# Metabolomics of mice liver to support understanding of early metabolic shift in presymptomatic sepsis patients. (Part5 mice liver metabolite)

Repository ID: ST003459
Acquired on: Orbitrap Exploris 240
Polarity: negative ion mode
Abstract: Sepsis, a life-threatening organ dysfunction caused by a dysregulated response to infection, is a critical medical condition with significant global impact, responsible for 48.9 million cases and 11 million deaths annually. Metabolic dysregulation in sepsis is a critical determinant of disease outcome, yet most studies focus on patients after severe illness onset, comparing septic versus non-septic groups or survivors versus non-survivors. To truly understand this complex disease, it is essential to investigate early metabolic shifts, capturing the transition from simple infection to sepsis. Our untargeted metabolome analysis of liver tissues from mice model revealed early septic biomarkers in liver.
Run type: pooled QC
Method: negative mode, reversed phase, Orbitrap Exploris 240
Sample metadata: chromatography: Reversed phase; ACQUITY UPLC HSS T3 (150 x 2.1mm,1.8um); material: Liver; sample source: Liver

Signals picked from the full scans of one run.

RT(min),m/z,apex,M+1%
13.55,519.778,4.4e4,-
13.57,304.915,5.1e4,-
13.58,172.894,3.9e4,-
13.59,288.936,4.3e4,-
13.59,146.884,3.7e4,-
13.60,266.896,4.1e4,-
13.61,186.853,3.8e4,-
13.62,292.883,4.0e4,-
13.65,455.786,3.9e4,-
13.66,223.901,1.3e5,-
13.66,754.740,4.2e4,-
13.66,667.704,3.7e4,-
13.67,191.932,6.2e4,-
13.67,136.984,5.1e4,-
13.67,284.878,3.9e4,-
13.69,464.164,4.2e4,-
13.69,404.954,4.1e4,-
13.70,102.934,7.8e4,-
13.70,290.890,4.1e4,-
13.70,350.858,3.7e4,-
13.71,176.949,4.6e4,-
13.71,224.909,3.9e4,-
13.73,657.717,4.3e4,-
13.74,579.812,3.9e4,-
13.74,202.929,3.8e4,-
13.74,159.887,3.7e4,-
13.74,244.884,3.7e4,-
13.75,102.934,8.1e4,-
13.75,463.891,4.2e4,-
13.75,231.871,3.9e4,-
13.77,259.872,5.0e4,-
13.77,86.947,4.3e4,-
13.77,201.867,3.7e4,-
13.78,149.004,4.3e4,-
13.78,597.790,3.7e4,-
13.79,302.874,4.0e4,-
13.81,223.901,1.5e5,-
13.84,193.839,3.9e4,-
13.85,654.720,3.7e4,-
13.85,186.853,3.7e4,-
13.88,130.984,3.8e4,-
13.89,517.779,4.2e4,-
13.89,544.819,3.9e4,-
13.90,133.907,1.9e5,-
13.90,304.914,5.1e4,-
13.91,462.879,7.1e4,-
13.93,174.926,6.3e4,-
13.93,235.827,5.2e4,-
13.93,201.866,5.1e4,-
13.93,142.929,5.1e4,-
13.93,131.935,4.3e4,-
13.93,225.799,4.2e4,-
13.93,86.947,4.1e4,-
13.93,131.944,3.9e4,-
13.95,594.838,3.7e4,-
13.96,212.921,5.8e4,-
13.96,165.894,4.1e4,-
13.96,414.851,4.0e4,-
13.98,274.960,4.0e4,-
13.99,206.855,3.7e4,-
14.00,155.897,4.0e4,-
14.01,191.932,5.3e4,-
14.03,339.807,4.2e4,-
14.03,289.895,3.9e4,-
14.05,462.879,5.7e4,-
14.06,102.934,7.8e4,-
14.06,672.780,4.1e4,-
14.07,257.920,3.7e4,-
14.08,202.929,4.3e4,-
14.09,228.897,4.6e4,-
14.11,312.836,6.9e4,-
14.11,515.823,6.4e4,-
14.11,124.891,5.1e4,-
14.11,284.878,4.5e4,-
14.11,182.902,4.1e4,-
14.11,285.853,3.7e4,-
14.12,219.951,1.3e5,-
14.12,619.767,5.9e4,-
14.12,496.790,5.3e4,-
14.12,357.922,4.2e4,-
14.12,455.787,3.7e4,-
14.14,251.938,4.5e4,-
14.15,102.934,8.2e4,-
14.15,553.877,3.7e4,-
14.15,624.755,3.7e4,-
14.16,304.915,5.1e4,-
14.16,318.798,3.7e4,-
14.17,223.901,1.4e5,-
14.17,218.952,4.3e4,-
14.17,452.923,4.2e4,-
14.17,793.691,3.7e4,-
14.19,489.826,4.4e4,-
14.20,344.864,4.1e4,-
14.21,327.831,4.5e4,-
14.21,550.800,3.8e4,-
14.22,147.935,3.7e4,-
14.23,778.711,3.8e4,-
14.24,212.921,5.1e4,-
14.24,738.767,4.3e4,-
14.24,754.740,4.3e4,-
